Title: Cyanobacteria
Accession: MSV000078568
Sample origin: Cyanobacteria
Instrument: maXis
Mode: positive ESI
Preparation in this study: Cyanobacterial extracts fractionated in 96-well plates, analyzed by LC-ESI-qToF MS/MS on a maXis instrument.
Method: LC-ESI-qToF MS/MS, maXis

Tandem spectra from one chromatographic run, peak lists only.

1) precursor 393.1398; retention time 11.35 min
149.0260/45
158.9692/45
166.0775/100
204.0889/48
239.1641/47
254.9012/45
349.2652/53
390.2574/93
391.2245/52
391.2782/68

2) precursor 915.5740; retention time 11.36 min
230.0828/3
469.3638/100
470.3665/41
471.3279/5
471.3664/7
494.5648/15
495.5678/7
496.5686/4
522.5961/4
833.6305/3

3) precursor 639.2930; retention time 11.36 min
122.0972/100
283.2618/70
283.3052/68
569.3178/64
570.3184/76
623.4645/58
636.3127/62
637.4319/58
637.4769/66
637.5358/83

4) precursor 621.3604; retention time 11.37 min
149.0942/16
207.0981/100
208.1015/10
211.0582/10
235.1305/16
291.1904/15
293.2039/19
407.2795/15
547.3885/11
619.4899/14

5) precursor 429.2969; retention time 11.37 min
137.0995/18
163.1098/21
165.0909/99
177.0926/20
205.1218/21
219.1368/18
226.9519/100
367.2282/33
427.2381/17
427.2763/21

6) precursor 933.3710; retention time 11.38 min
226.9588/39
421.1634/30
460.2242/38
492.2515/29
493.2556/31
519.2357/28
520.2487/100
521.2449/45
606.2828/44
607.2847/37

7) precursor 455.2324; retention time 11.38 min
237.1438/25
253.8761/25
385.2390/24
412.3052/34
413.2684/23
414.2841/27
452.5195/100
452.8052/41
453.2203/36
453.5250/52

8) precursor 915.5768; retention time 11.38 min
226.9514/31
257.0982/17
469.3276/25
469.3645/100
470.3659/26
494.5657/76
495.5659/40
496.5723/18
522.5991/23
637.2984/27

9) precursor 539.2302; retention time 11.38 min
158.9642/76
399.1658/45
401.2287/31
469.3283/33
469.3631/68
492.5500/38
536.6166/66
537.3334/34
537.4293/29
537.6126/100

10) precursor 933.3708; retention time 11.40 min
460.2236/30
519.2371/23
520.2455/100
521.2473/37
522.5969/26
606.2825/50
607.2812/56
635.2850/29
901.5105/44
931.6528/23

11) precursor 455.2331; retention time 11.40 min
144.1038/15
289.0955/16
353.2857/21
412.2975/16
452.2236/23
452.5168/100
452.8134/18
453.2325/19
453.3081/21
453.5196/70

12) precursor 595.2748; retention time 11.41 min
155.0667/77
257.1204/100
270.2814/72
462.1774/72
506.5714/77
525.2877/72
556.9247/73
592.4602/100
592.6478/76
593.3939/100

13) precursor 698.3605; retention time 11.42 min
158.9640/34
222.9859/29
226.9526/100
311.2941/47
312.2942/29
373.1955/27
430.9127/40
566.8864/30
695.4723/55
696.4736/34

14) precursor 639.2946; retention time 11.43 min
158.9641/82
159.9693/56
283.2581/75
439.1429/52
554.3306/52
591.3041/66
635.4165/52
637.3807/88
637.4377/100
637.4869/78

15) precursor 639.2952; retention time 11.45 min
122.0966/89
199.0906/57
226.9492/99
311.2981/65
313.3006/55
362.9217/81
418.3807/75
569.3108/76
572.4329/55
637.5008/100

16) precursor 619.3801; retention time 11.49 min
166.0960/9
207.0990/100
208.1024/8
291.1964/10
292.1982/12
293.2069/11
304.2716/10
447.3799/27
519.3637/14
617.4617/7

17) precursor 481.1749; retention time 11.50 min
109.1098/12
167.0867/15
178.9878/11
256.2612/14
347.0635/15
363.9392/14
440.9635/11
441.3003/100
442.2954/44
464.5209/14

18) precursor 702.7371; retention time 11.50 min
226.9500/100
362.9235/19
430.9117/51
431.9206/17
498.9022/16
566.8817/29
698.4826/18
698.9839/38
699.4886/51
699.9927/17

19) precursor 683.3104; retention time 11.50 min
106.0633/87
158.9647/92
169.0474/81
177.1078/81
252.9638/81
265.2830/83
339.2448/83
358.2067/83
387.2186/81
681.4698/100

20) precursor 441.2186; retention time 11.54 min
315.1666/45
371.1592/60
438.2349/100
438.4631/59
438.4947/82
439.2906/42
439.3315/33
439.4705/33
439.5043/64
441.2199/50

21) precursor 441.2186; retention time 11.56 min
116.9945/17
130.1249/18
177.1103/17
373.1586/19
399.3692/17
438.2357/100
438.5012/63
439.1825/19
439.2325/53
439.5074/41

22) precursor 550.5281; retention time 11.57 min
227.9551/33
232.1354/36
331.2035/36
417.7542/33
421.1542/34
465.5280/45
481.2667/100
503.3920/34
547.4619/55
548.2939/33

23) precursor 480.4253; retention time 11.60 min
228.2394/15
256.2649/29
309.3369/15
413.2780/24
414.3329/16
441.2957/100
442.2971/24
464.5167/29
477.2293/19
478.2837/18

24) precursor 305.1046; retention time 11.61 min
91.0823/41
123.0839/40
127.0743/41
219.1343/49
236.9850/34
263.1261/47
264.1374/38
303.1060/100
303.1413/56
303.1949/37

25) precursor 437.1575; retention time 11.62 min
221.9804/34
232.9792/45
301.1499/44
305.1483/37
371.1600/83
373.1561/34
374.2607/35
434.2869/100
435.2410/34
435.4157/45

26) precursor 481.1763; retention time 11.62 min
205.1198/18
280.0895/19
324.3627/21
392.2007/20
405.9350/25
441.2978/100
442.2987/67
443.3069/33
479.2725/30
479.3496/19

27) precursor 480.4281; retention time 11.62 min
254.2880/24
256.2661/64
258.2820/24
270.9860/21
298.3018/25
400.2717/24
405.6664/22
414.2663/23
441.3013/100
442.3048/40

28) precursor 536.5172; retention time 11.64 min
122.0953/65
123.0817/66
144.0422/62
200.1033/61
256.2602/66
265.9625/95
399.2867/65
533.3622/95
533.5712/76
534.5822/100

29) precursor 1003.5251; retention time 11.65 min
87.0224/13
226.9504/45
265.9613/16
359.1796/18
522.5987/100
523.6006/75
524.5939/15
566.8992/13
838.8464/14
1003.5211/17

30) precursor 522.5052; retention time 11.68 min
270.3152/100
480.5112/58

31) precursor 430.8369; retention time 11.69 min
158.9638/19
191.1133/9
226.9512/100
227.9544/27
294.9354/9
397.7278/11
428.2497/14
429.1703/11
429.2567/12
429.3188/29

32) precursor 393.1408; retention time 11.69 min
129.9954/23
158.9612/25
167.0431/26
197.9716/24
233.0030/24
312.3249/100
313.3350/31
356.0585/23
390.2619/64
391.2447/36

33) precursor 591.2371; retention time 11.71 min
236.2211/34
264.2887/33
296.3406/38
303.0800/37
559.3161/100
560.3224/35
561.3273/47
588.4092/36
589.4216/60
589.4768/55

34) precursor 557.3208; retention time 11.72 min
136.1203/65
251.0019/62
351.2986/73
354.8809/56
457.2962/73
495.2678/62
554.3729/100
554.5970/64
554.8724/96
555.3028/58

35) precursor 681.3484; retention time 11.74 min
184.8901/72
226.9551/100
312.2979/65
367.2242/57
435.2279/77
621.4505/57
677.3873/58
677.4589/76
678.4642/68
679.4659/76

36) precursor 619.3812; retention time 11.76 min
149.0938/16
166.0965/7
207.0991/100
208.1036/12
291.1944/11
293.2077/10
304.2759/7
585.3305/8
617.3563/28
617.4465/10

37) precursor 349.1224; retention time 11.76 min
105.0735/54
142.0899/57
144.1014/53
173.0839/76
221.9765/48
331.0257/62
346.3093/100
347.1216/48
347.2288/95
347.2873/48

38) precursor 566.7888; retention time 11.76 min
150.0940/20
158.9644/100
226.9516/61
294.9362/44
362.9244/69
408.9461/21
430.9099/61
464.5201/27
510.5562/24
522.5775/20

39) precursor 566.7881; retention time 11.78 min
158.9639/40
166.0969/12
226.9479/100
266.2223/14
282.3159/31
294.9395/41
362.9253/73
430.9083/60
522.5747/13
564.8349/12

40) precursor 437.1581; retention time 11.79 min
146.0736/32
184.8891/46
263.1369/29
320.8823/26
371.1591/45
374.2640/45
388.2156/29
434.2821/100
435.2917/58
435.3726/31

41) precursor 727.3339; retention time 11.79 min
226.9504/29
243.1745/25
271.1674/26
362.9204/30
685.4291/100
686.4389/64
707.4440/28
724.4668/26
725.5050/27
725.6556/46

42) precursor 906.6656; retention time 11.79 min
226.9513/100
283.2647/16
362.9245/18
494.5608/17
498.9017/29
566.8818/16
702.8682/17
770.8482/20
903.5620/52
904.5712/14

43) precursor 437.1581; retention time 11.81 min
121.1065/19
167.0294/25
252.8962/22
256.3064/19
289.1385/21
294.8683/22
301.9773/22
374.2715/21
434.2858/100
435.2944/58

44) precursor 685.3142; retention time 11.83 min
135.0035/10
158.9614/12
226.9444/12
243.9420/14
321.8680/10
376.1905/11
448.9168/11
668.4684/11
683.4333/100
683.6441/12

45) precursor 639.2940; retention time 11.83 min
165.0527/64
226.9505/78
228.1261/60
283.2645/100
310.3134/79
322.1501/68
408.3224/59
474.2059/62
569.3125/61
636.4924/65

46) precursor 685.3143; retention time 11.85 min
226.9519/9
362.9318/9
372.1619/8
376.1860/12
377.1925/7
418.2006/8
430.9093/14
619.4198/8
683.4318/100
683.6296/9

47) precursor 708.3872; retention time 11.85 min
226.9522/20
265.9572/18
439.1991/34
495.2635/100
496.2687/22
551.3265/47
552.3304/23
607.3958/36
663.4506/79
664.4546/64

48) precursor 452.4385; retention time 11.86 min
173.0814/72
291.0848/62
315.1525/78
336.8332/61
394.2275/63
408.9542/56
409.1957/54
413.2624/63
414.2567/100
450.3350/56

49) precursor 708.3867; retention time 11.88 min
439.2011/32
440.2016/11
495.2659/100
496.2682/35
497.2729/11
551.3276/64
552.3282/23
607.3869/17
663.4518/74
664.4526/39

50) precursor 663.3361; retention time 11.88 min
226.9514/17
327.0818/17
383.1364/21
439.2017/47
440.2075/20
495.2626/100
496.2635/38
551.3270/17
607.3904/29
661.4829/25

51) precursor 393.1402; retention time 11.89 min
149.0232/54
158.9655/94
166.0771/64
226.9521/100
323.0368/49
326.0589/48
327.0946/47
350.1058/58
356.0775/57
390.2594/79

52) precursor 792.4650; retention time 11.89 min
130.1590/100
131.1617/10
133.0788/10
136.1100/24
226.9519/11
376.2510/8
569.7951/9
607.3950/8
727.4487/9
756.5204/8

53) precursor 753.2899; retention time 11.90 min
94.0645/12
226.9485/18
247.1510/7
447.9040/9
495.2713/10
685.4317/100
686.4384/42
687.4420/9
750.5242/7
751.5164/11

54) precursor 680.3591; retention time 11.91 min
226.9510/7
383.1386/7
439.2024/35
495.2651/80
496.2687/35
497.2682/11
551.3269/24
663.4492/100
664.4563/52
665.4560/11

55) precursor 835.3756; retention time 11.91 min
158.9622/6
173.0776/100
174.0847/16
226.9507/25
430.9059/6
566.8835/7
634.8734/11
686.4301/10
833.4762/7
833.5873/8

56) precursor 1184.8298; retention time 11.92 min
301.2037/5
430.9073/6
489.3194/5
522.5964/100
523.5992/42
524.5986/14
525.5748/5
525.6131/6
527.7761/5
566.8722/5

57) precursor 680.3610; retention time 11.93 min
439.2005/27
440.2053/10
495.2650/85
496.2676/25
497.2714/7
551.3264/46
607.3906/24
663.4510/100
664.4529/44
665.4603/11

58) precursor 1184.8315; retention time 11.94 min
226.9513/12
309.2065/5
430.9076/6
474.8269/5
522.5949/100
523.5977/43
524.6002/8
559.5143/5
566.8806/5
685.4252/6

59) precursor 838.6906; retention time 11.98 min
173.0785/100
176.1381/17
177.1491/19
226.9523/58
362.9244/19
566.8920/39
634.8843/20
702.8666/28
771.4827/22
835.5409/20

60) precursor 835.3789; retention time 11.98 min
158.9643/29
173.0788/100
226.9516/62
399.2132/17
566.8821/30
632.4957/16
634.8746/25
702.8600/22
770.8517/15
771.4786/16
